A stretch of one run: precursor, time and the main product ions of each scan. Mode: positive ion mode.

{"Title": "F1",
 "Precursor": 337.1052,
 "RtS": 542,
 "mz_values": [81.0702,133.0975,154.9489,159.1088,167.0261,179.0427,183.0812,203.1859,213.1021,214.0111,229.0848,240.0993,254.0142,281.2347,291.9860,293.8556,308.9125,315.6589,316.1079,326.9267,331.9333,337.1068],
 "intensity_values": [10,9,7,8,8,11,6,7,7,7,17,8,8,7,9,9,9,9,12,8,7,100]}

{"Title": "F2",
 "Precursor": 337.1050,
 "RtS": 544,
 "mz_values": [161.1316,174.9990,215.0300,225.8421,229.0816,234.9874,235.9203,269.9148,292.1117,300.8429,308.1744,308.9185,310.9130,311.1283,311.9179,315.0132,315.1111,320.9270,326.9196,331.0352,335.1225,337.1048],
 "intensity_values": [8,5,7,7,5,6,10,7,10,7,10,15,13,7,9,11,8,10,9,8,5,100]}

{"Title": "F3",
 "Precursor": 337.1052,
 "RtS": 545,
 "mz_values": [155.0810,164.1221,177.0096,192.1484,229.0845,229.2118,233.9627,243.8187,260.9086,277.0495,293.1209,296.0883,299.0765,304.0530,307.1802,308.9151,309.9260,327.9135,333.0658,334.3865,335.2930,337.1032],
 "intensity_values": [8,7,7,7,9,10,7,7,6,8,6,8,6,9,8,14,10,7,6,6,6,100]}

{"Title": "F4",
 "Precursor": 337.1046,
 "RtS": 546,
 "mz_values": [163.0358,185.1530,212.0738,229.0834,244.0747,248.9070,248.9425,250.9509,251.0878,257.8552,258.1028,268.0760,280.2331,285.0627,286.8736,290.9005,291.0304,294.6812,299.0873,306.8069,335.2564,337.1079],
 "intensity_values": [6,9,6,7,6,7,11,6,6,8,8,7,10,7,10,8,7,8,7,8,6,100]}

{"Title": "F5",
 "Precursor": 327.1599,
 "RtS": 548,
 "mz_values": [84.9618,175.0505,178.0812,185.0569,197.1005,200.0605,201.0977,203.0306,206.1282,211.0750,224.8868,239.0696,241.0502,259.0689,271.0938,277.1724,281.0849,285.1147,297.1348,298.2040,302.9149,327.1635],
 "intensity_values": [7,8,7,7,9,11,7,7,7,8,6,12,10,8,24,8,10,10,7,9,8,100]}

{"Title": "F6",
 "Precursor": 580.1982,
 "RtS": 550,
 "mz_values": [83.0478,189.0581,243.0516,269.0649,271.0429,282.0435,284.0551,310.0683,310.1060,338.1076,339.1043,349.1449,362.0168,380.2342,387.8435,390.1349,439.0226,456.1489,504.3592,521.9214,550.1829,580.1986],
 "intensity_values": [4,10,4,4,5,5,12,4,11,20,15,6,4,4,5,4,5,4,5,4,6,100]}

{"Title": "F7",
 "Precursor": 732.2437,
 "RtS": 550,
 "mz_values": [151.1114,217.1275,229.0883,260.1049,281.2248,311.0821,358.2040,383.8185,453.1248,468.1476,471.1594,478.9325,530.8415,538.1603,567.1493,590.1150,658.2121,659.2179,660.2332,661.2235,686.2033,732.2426],
 "intensity_values": [7,7,8,8,7,8,6,6,7,11,7,6,7,12,7,7,10,13,9,10,8,100]}

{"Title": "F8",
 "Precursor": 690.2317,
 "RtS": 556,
 "mz_values": [147.0450,147.8476,214.0601,229.0856,231.0714,283.0524,284.0549,298.0697,310.1085,311.1201,322.1093,323.0629,324.0830,325.0893,338.0518,338.1037,339.1098,340.1064,351.1134,352.1324,442.4921,690.2308],
 "intensity_values": [5,5,7,5,6,6,5,11,24,5,11,4,16,5,4,78,36,6,5,11,4,100]}

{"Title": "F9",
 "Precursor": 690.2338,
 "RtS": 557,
 "mz_values": [147.0453,214.0581,217.0485,231.0696,233.0834,234.0833,284.0531,310.1069,311.1092,322.1089,324.0902,336.1319,337.0977,338.1024,339.1107,340.1169,351.1177,352.1279,353.1377,580.6858,688.2334,690.2327],
 "intensity_values": [2,3,2,2,3,2,5,14,3,4,6,2,3,31,18,3,2,3,7,2,2,100]}

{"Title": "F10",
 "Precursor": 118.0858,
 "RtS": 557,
 "mz_values": [101.9514,108.9145,118.0847],
 "intensity_values": [6,10,100]}

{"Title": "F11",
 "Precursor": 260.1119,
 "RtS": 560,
 "mz_values": [97.9902,111.9853,161.0583,177.0547,189.0564,197.0930,201.0555,202.0267,203.0716,205.0519,212.0661,213.0582,217.0499,217.0843,224.0788,227.0693,228.0784,229.0498,230.0577,231.1076,243.1085,244.0779],
 "intensity_values": [13,13,18,40,28,13,24,23,30,39,20,17,44,20,16,25,22,100,23,14,21,37]}

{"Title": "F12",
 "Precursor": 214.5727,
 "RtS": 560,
 "mz_values": [84.9604,112.9906,125.9871,126.9809,128.0656,153.0194,165.0388,171.0511,171.0771,173.0938,175.0356,177.0341,182.0336,184.0410,185.0671,193.0506,194.0080,194.1243,203.0641,203.2546,207.0135,212.0706],
 "intensity_values": [35,12,12,11,16,12,15,14,11,12,17,11,15,12,19,15,15,17,61,14,12,100]}

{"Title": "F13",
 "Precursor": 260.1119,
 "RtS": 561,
 "mz_values": [151.9862,171.0851,175.0374,177.0517,187.7992,188.0475,189.0586,199.0754,202.0417,202.0610,205.0509,212.0730,213.0528,217.0497,217.0801,226.0762,227.0725,228.0796,229.0495,241.0907,243.1034,244.0754],
 "intensity_values": [14,15,16,16,14,16,36,23,21,20,100,31,35,84,14,17,24,17,99,17,16,44]}

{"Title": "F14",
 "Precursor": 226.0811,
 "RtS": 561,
 "mz_values": [112.0290,116.9714,119.0403,123.1206,131.0021,137.1329,149.0143,152.0580,161.0104,167.0264,175.0336,179.9799,182.0447,184.9882,194.8470,203.0704,203.1310,212.1369,213.0599,214.0605,215.1422,224.0843],
 "intensity_values": [15,21,10,15,41,12,44,11,10,19,15,13,16,14,11,28,58,100,21,13,12,13]}

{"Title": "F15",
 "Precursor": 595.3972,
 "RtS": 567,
 "mz_values": [141.9915,182.1198,184.1239,185.1322,227.1511,230.0795,257.0817,313.1237,363.2812,376.7241,425.3010,465.3534,483.3500,493.3338,502.8522,531.9902,537.3875,538.4073,555.3922,574.3038,582.7798,595.3984],
 "intensity_values": [4,6,4,4,4,4,7,4,6,4,5,5,7,5,4,5,8,5,4,4,5,100]}

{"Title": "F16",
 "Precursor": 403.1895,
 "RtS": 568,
 "mz_values": [84.9506,171.0429,171.1162,179.0853,202.0548,208.1031,229.0845,277.0720,293.1162,323.6770,327.6778,334.1193,335.1220,336.1255,353.7029,357.1002,360.3680,371.9085,374.1147,390.7933,392.1168,403.1934],
 "intensity_values": [15,14,13,12,14,13,12,15,22,14,12,76,82,32,13,14,13,14,24,18,14,100]}

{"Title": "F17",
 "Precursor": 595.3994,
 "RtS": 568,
 "mz_values": [83.0491,123.1173,128.0566,133.0982,185.1337,195.1313,297.1140,329.0603,335.2747,337.1132,366.1461,382.2876,406.1136,417.3095,435.3016,460.8203,465.3409,537.3593,537.3977,538.4017,555.4050,595.3997],
 "intensity_values": [5,4,5,5,4,5,4,4,5,7,4,4,4,4,4,4,5,5,17,6,5,100]}

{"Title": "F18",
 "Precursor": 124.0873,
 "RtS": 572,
 "mz_values": [123.0874,124.0372,124.0858],
 "intensity_values": [6,8,100]}

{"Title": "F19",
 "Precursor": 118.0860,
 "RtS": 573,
 "mz_values": [94.9428,118.0873],
 "intensity_values": [19,100]}

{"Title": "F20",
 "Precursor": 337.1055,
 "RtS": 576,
 "mz_values": [100.9684,147.1206,154.9964,161.0312,170.0329,174.9030,199.1184,209.0540,212.9230,220.9188,226.0457,249.1136,251.9122,265.0756,290.9293,308.9048,315.0056,315.1043,319.2000,331.9176,334.9659,337.1064],
 "intensity_values": [8,7,6,6,7,7,6,8,5,7,6,6,8,8,11,6,6,7,6,6,7,100]}

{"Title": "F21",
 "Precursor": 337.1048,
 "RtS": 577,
 "mz_values": [97.0626,149.1322,153.0871,187.9885,228.0913,229.0916,230.0919,232.9604,266.9518,277.2153,288.8810,293.1162,296.0810,297.8767,305.0921,306.0463,308.9066,314.9305,315.2162,317.1924,323.0620,337.1031],
 "intensity_values": [9,5,5,8,7,6,6,9,8,6,8,7,5,9,7,6,7,8,8,9,9,100]}

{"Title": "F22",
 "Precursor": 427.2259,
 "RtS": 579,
 "mz_values": [121.9763,137.1232,147.1157,149.1300,159.1205,161.1309,163.1505,177.1634,216.7920,241.0737,269.2315,271.2442,287.2326,288.8952,302.2553,314.2778,379.0703,407.3407,407.3676,425.3035,425.3819,427.2286],
 "intensity_values": [9,12,9,8,13,11,10,9,9,10,11,12,15,10,10,9,11,11,10,13,35,100]}

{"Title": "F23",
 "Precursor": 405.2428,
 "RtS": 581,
 "mz_values": [81.0723,119.0848,121.0999,131.0454,149.1323,187.0423,189.0539,190.0589,199.0370,201.1661,243.1006,244.1089,255.1105,257.1188,295.1332,296.1309,308.7893,335.1616,371.1095,394.3658,403.2246,405.2458],
 "intensity_values": [17,14,19,22,16,13,100,15,14,21,84,17,26,16,14,17,13,16,16,15,19,42]}

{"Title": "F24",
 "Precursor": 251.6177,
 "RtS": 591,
 "mz_values": [141.0228,149.0180,168.0405,177.0469,187.0569,192.0444,193.0518,195.0663,198.0627,204.0633,206.0664,222.1058,228.0910,231.0777,231.1989,231.2734,232.9364,239.0926,240.1122,248.0122,248.8055,249.1119],
 "intensity_values": [8,10,10,14,8,8,7,7,18,11,10,9,8,7,10,10,7,7,100,7,6,43]}

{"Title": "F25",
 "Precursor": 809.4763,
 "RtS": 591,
 "mz_values": [107.0849,149.1363,163.1497,189.0543,203.0701,243.1019,255.1043,256.1028,269.1192,281.1185,297.1525,403.1874,404.1867,405.2418,406.2505,407.2470,427.2255,428.2248,429.2286],
 "intensity_values": [4,5,9,29,9,9,33,6,15,11,4,56,9,86,18,4,100,16,5]}

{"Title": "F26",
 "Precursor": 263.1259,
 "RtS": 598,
 "mz_values": [150.0333,152.0575,159.0401,168.0443,177.0498,178.0501,179.0527,180.0393,186.0546,187.0517,200.0648,210.0682,222.0996,231.1032,240.1106,241.1097,249.1154,251.1130,252.1218,261.1259],
 "intensity_values": [6,4,31,54,100,7,6,7,52,14,4,7,28,60,52,8,32,5,22,17]}

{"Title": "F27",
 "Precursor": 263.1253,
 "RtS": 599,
 "mz_values": [150.0357,160.0421,168.0446,174.1140,177.0495,178.0427,178.2109,179.0510,186.0555,205.0709,210.0735,222.1003,223.0843,227.0690,231.1052,232.1086,240.1098,241.1126,249.1127,252.1205,258.1198,261.1263],
 "intensity_values": [9,9,60,7,100,9,5,9,59,6,6,16,7,9,80,9,64,8,61,46,10,27]}

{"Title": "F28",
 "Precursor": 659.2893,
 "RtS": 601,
 "mz_values": [193.1212,229.0785,243.2231,290.8981,331.0507,336.9900,348.8629,395.1014,412.7765,427.2280,428.2346,454.8276,461.7914,468.3951,526.3528,560.4601,560.7577,574.0927,639.3156,656.3659,656.4865,659.2888],
 "intensity_values": [2,3,2,2,3,2,2,3,3,5,7,2,3,2,3,2,2,2,12,3,3,100]}

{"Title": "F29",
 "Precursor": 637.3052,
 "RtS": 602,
 "mz_values": [121.0279,150.0537,161.1360,166.0496,175.0162,203.0702,234.1036,275.0623,299.0933,329.2053,337.0325,379.2557,380.2543,393.0831,444.2324,482.7899,496.9263,525.1799,581.2432,582.2338,617.4041,637.3085],
 "intensity_values": [12,9,11,27,9,17,9,10,9,9,18,48,10,24,9,10,9,16,44,22,9,100]}

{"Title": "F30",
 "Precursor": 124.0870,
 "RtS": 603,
 "mz_values": [84.9630,124.0868],
 "intensity_values": [5,100]}

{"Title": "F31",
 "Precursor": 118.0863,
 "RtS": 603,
 "mz_values": [116.9744,117.0778,117.9590,118.0871,118.1229],
 "intensity_values": [13,7,3,100,7]}

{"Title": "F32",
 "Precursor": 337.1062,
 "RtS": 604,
 "mz_values": [96.0868,105.0617,119.0844,157.1199,165.1727,203.0241,207.0336,241.1962,241.2154,261.0622,279.0607,294.2285,303.2482,303.7444,305.3748,313.2026,314.7392,317.8233,331.2173,335.1750,335.2228,337.1073],
 "intensity_values": [8,9,14,10,9,22,10,11,14,42,13,9,14,11,9,9,11,9,26,33,18,100]}

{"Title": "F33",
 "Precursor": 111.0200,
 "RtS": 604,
 "mz_values": [87.0030,88.0041,88.0223,89.0043,95.0623,97.0104,98.0094,106.0148,107.0133,109.0180,111.0194],
 "intensity_values": [12,12,13,16,11,85,13,100,24,42,37]}

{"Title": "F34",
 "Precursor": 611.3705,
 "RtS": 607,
 "mz_values": [183.1487,207.1021,269.1479,289.6834,305.6838,318.1132,320.1839,362.7284,371.2055,380.2671,410.7575,415.7552,427.0922,427.7403,428.2549,432.7426,440.7359,450.2542,547.8647,597.3698,597.8733,611.3716],
 "intensity_values": [1,1,1,1,1,1,1,1,3,2,2,1,1,2,1,3,1,1,1,2,3,100]}

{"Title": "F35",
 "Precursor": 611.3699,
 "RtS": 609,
 "mz_values": [286.1445,300.1731,337.2061,346.1992,354.2152,371.1987,371.7034,410.7531,411.2504,445.7773,467.3006,472.2883,475.7760,484.2816,484.7851,485.2835,497.2852,540.8267,541.3395,554.8411,597.3767,611.3716],
 "intensity_values": [1,1,1,1,3,1,1,3,1,1,2,1,1,2,2,1,1,1,2,1,3,100]}

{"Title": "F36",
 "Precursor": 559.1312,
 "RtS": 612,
 "mz_values": [221.9226,225.0565,229.0137,243.0988,263.9944,269.0763,275.0264,285.9848,297.0939,299.0629,301.0725,305.0004,305.0860,322.8466,327.0349,356.0812,361.0305,430.1889,442.3382,506.6730,540.5023,559.1329],
 "intensity_values": [2,3,2,2,2,2,2,2,2,5,4,2,2,2,2,2,2,2,2,2,3,100]}

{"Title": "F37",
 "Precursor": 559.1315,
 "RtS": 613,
 "mz_values": [223.0439,225.0546,227.0397,228.0516,245.1170,286.9902,287.0106,299.0655,299.8964,300.0552,301.0634,306.9602,357.0571,359.2423,364.8426,371.1064,372.1037,373.1015,471.3938,480.7934,538.6263,559.1301],
 "intensity_values": [1,1,1,1,1,2,2,2,1,1,1,1,1,1,1,2,3,4,1,1,1,100]}

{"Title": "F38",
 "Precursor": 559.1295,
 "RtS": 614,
 "mz_values": [223.0669,224.0706,225.0565,227.0446,229.0905,268.1117,275.1190,283.0420,297.0825,299.0756,300.0604,302.0508,325.9240,327.1703,357.7040,373.0928,374.0966,497.1802,515.1855,529.8348,549.0067,559.1335],
 "intensity_values": [2,1,2,2,3,1,1,2,2,1,2,2,1,1,1,2,2,3,3,1,2,100]}

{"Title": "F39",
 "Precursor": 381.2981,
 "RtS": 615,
 "mz_values": [149.0193,198.0906,215.0725,229.0873,245.0870,262.9048,267.1474,297.0960,300.8460,312.9240,313.1599,332.3544,334.8978,338.3444,340.2182,342.1277,346.8611,357.2109,377.2572,379.0758,379.7949,381.2960],
 "intensity_values": [4,5,4,8,4,5,4,5,5,7,7,4,5,11,5,5,4,9,9,7,6,100]}

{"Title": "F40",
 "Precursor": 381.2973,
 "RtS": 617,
 "mz_values": [81.0676,113.1359,114.0950,123.1185,133.9789,156.1386,161.0905,189.0074,231.1576,246.9436,257.0853,283.2638,313.1420,314.1510,315.8809,324.0837,326.6573,331.2199,338.3376,339.3824,364.1816,381.2946],
 "intensity_values": [10,10,9,13,9,9,10,19,15,12,16,10,38,13,12,10,11,18,16,11,12,100]}

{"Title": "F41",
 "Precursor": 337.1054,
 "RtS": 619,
 "mz_values": [138.9079,164.9909,188.7854,213.0562,224.0496,229.0682,230.0344,257.9322,260.9964,262.8317,274.9341,294.8888,295.1285,310.1138,315.1014,327.3401,330.8747,331.1914,331.7948,332.8215,335.2354,337.1087],
 "intensity_values": [8,10,6,9,6,16,6,6,11,4,11,6,6,7,4,9,12,21,11,6,12,100]}

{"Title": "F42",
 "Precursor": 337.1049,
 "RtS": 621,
 "mz_values": [105.0332,107.0409,109.1095,117.9591,145.1073,193.0810,270.9682,286.1760,294.8431,296.1202,297.0299,304.8118,306.8720,310.8707,316.0818,317.2838,324.6838,329.8572,335.2846,337.1067],
 "intensity_values": [8,9,10,17,13,10,5,10,12,15,9,10,10,8,19,13,11,9,9,100]}

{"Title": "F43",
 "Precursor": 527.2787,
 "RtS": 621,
 "mz_values": [116.0634,121.0234,131.0537,161.1319,162.1290,192.9399,233.0216,240.0727,292.9415,294.0383,299.0934,327.8950,362.8468,365.1355,367.1492,409.2489,417.7736,425.2108,429.1629,459.5106,517.8586,527.2747],
 "intensity_values": [3,3,3,6,3,2,3,3,3,2,3,2,2,11,3,3,3,33,3,4,3,100]}

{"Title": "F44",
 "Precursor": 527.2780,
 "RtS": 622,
 "mz_values": [131.0479,177.0425,182.9122,189.0605,201.0919,255.1001,265.0350,265.0851,339.2152,358.1547,365.1378,381.2756,386.9578,425.2144,426.2179,443.1842,461.6646,472.2056,475.3532,481.2409,525.1149,527.2800],
 "intensity_values": [8,11,5,12,7,6,6,14,6,6,22,7,6,30,8,6,8,7,9,5,7,100]}

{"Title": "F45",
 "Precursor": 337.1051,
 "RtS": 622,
 "mz_values": [85.1011,151.1494,255.0583,297.3406,300.0263,308.8931,314.2506,317.1505,324.3384,334.0325,335.2223,337.1039],
 "intensity_values": [12,10,10,7,6,4,7,10,15,8,10,100]}

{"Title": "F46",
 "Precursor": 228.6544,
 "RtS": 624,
 "mz_values": [85.0979,93.0349,97.1042,128.0566,131.0503,143.0861,152.0620,155.0683,155.0889,156.0896,157.9719,159.0440,173.0651,175.0391,180.0208,187.0436,187.0755,189.0536,200.0430,214.0609,226.1525,227.1218],
 "intensity_values": [12,17,16,16,17,12,13,16,30,13,12,45,18,100,18,39,14,25,13,35,19,18]}

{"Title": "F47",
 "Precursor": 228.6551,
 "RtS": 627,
 "mz_values": [85.0634,119.9735,129.0703,145.0672,146.0695,147.0420,149.0119,152.8509,159.0467,163.0351,169.0713,170.0716,175.0400,176.0411,187.0212,187.0425,187.0899,188.0418,200.0492,213.0577,214.0622,217.1463],
 "intensity_values": [12,16,12,12,13,46,29,14,27,14,23,16,100,13,12,33,14,16,12,47,20,36]}

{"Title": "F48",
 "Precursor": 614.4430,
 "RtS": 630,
 "mz_values": [83.0478,133.1047,135.1173,171.1178,177.0926,185.1313,201.1609,203.1532,224.1051,251.0784,285.2625,335.1616,349.2642,370.2977,417.3235,477.2088,481.2530,515.1900,537.4094,538.4117,540.7250,614.4402],
 "intensity_values": [6,4,4,6,4,6,8,4,4,4,4,4,4,4,5,4,6,4,6,5,4,100]}

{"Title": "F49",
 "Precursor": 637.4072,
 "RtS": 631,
 "mz_values": [131.0497,161.0801,184.8919,186.1404,187.1508,197.0982,216.1459,234.1144,244.1505,298.1707,329.0075,414.2130,519.4159,525.7780,572.3179,577.3855,578.3829,582.0206,616.4688,617.9643,620.4243,637.4085],
 "intensity_values": [3,5,4,4,4,4,5,3,4,4,4,4,3,3,3,18,9,4,4,5,4,100]}

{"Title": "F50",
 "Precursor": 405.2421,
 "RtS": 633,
 "mz_values": [107.0846,118.0408,168.8906,225.1089,229.0826,243.0739,243.1030,255.1075,261.0937,301.2192,310.8644,320.0782,336.0847,347.1535,361.0798,361.1136,361.4215,364.9129,366.9092,384.8324,403.2123,405.2421],
 "intensity_values": [7,7,6,6,5,6,43,6,6,8,8,8,6,6,6,8,7,9,6,6,6,100]}

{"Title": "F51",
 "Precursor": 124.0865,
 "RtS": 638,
 "mz_values": [115.9639,124.0875],
 "intensity_values": [5,100]}

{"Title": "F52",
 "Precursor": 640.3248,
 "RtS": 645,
 "mz_values": [150.0517,161.1348,163.1506,166.0502,167.0538,168.0586,175.0352,191.9994,203.0666,204.0731,216.9575,239.0502,262.9203,310.1125,329.2024,396.2084,396.2550,397.1568,397.2567,506.8551,637.2973,640.3273],
 "intensity_values": [14,8,7,100,8,6,10,6,34,10,6,6,5,6,6,7,41,6,7,6,6,82]}

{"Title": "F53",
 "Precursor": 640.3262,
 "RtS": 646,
 "mz_values": [79.0084,80.0616,121.0240,150.0532,161.1370,163.1451,166.0500,167.0626,175.0373,187.0401,203.0712,258.8636,271.1607,328.1876,361.2174,376.8716,396.2565,397.2549,456.2307,470.1658,638.3320,640.3240],
 "intensity_values": [9,9,14,16,12,12,100,9,24,19,93,8,11,25,8,10,96,17,9,9,14,90]}

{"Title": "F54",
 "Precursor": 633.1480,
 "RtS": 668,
 "mz_values": [121.0253,151.1488,203.0748,225.0434,227.0418,287.0079,290.9925,301.0608,338.1131,355.0652,357.0673,371.1064,373.0987,374.0950,375.0957,396.2604,403.2327,414.9803,539.8301,587.2559,614.4230,633.1520],
 "intensity_values": [2,2,2,3,2,2,2,3,5,3,4,3,7,5,2,2,2,2,2,2,2,100]}

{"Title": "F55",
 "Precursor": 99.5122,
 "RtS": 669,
 "mz_values": [78.9983,87.0045,89.0019,97.0075,98.0051],
 "intensity_values": [37,35,37,100,65]}

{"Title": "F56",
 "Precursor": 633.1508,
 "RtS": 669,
 "mz_values": [223.0595,225.0394,227.0379,246.0283,250.1616,299.0585,300.0572,301.0577,338.1031,355.0776,356.0632,357.0630,358.0696,371.0917,372.1243,373.1057,431.0811,447.1227,450.7881,584.7928,587.2610,633.1496],
 "intensity_values": [4,2,2,1,1,2,2,2,2,2,2,3,1,2,1,5,2,1,1,1,2,100]}

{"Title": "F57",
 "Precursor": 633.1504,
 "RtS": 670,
 "mz_values": [131.0054,177.1283,223.0312,223.0656,225.0373,228.0324,233.1219,284.0370,338.1029,355.0774,356.0664,357.0650,360.0251,370.8769,373.1037,374.1046,448.1273,452.8946,477.1766,480.3026,489.8848,633.1486],
 "intensity_values": [2,2,3,3,4,2,2,2,5,3,3,5,2,2,7,3,2,2,2,2,3,100]}

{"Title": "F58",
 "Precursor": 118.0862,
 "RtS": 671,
 "mz_values": [94.9435,118.0866],
 "intensity_values": [9,100]}

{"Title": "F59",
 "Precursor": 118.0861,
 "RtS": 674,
 "mz_values": [76.9313,118.0846],
 "intensity_values": [8,100]}

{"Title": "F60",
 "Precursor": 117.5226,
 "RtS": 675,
 "mz_values": [76.9291],
 "intensity_values": [100]}

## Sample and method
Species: Citrus sinensis
Acquired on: maXis 4G
Preparation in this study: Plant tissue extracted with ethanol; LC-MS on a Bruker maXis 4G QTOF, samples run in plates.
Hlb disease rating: 4.5
Material: Roots
Genotype: rootstock: Sour Orange
Health: Sick
Strain: Parson Brown
Dataset: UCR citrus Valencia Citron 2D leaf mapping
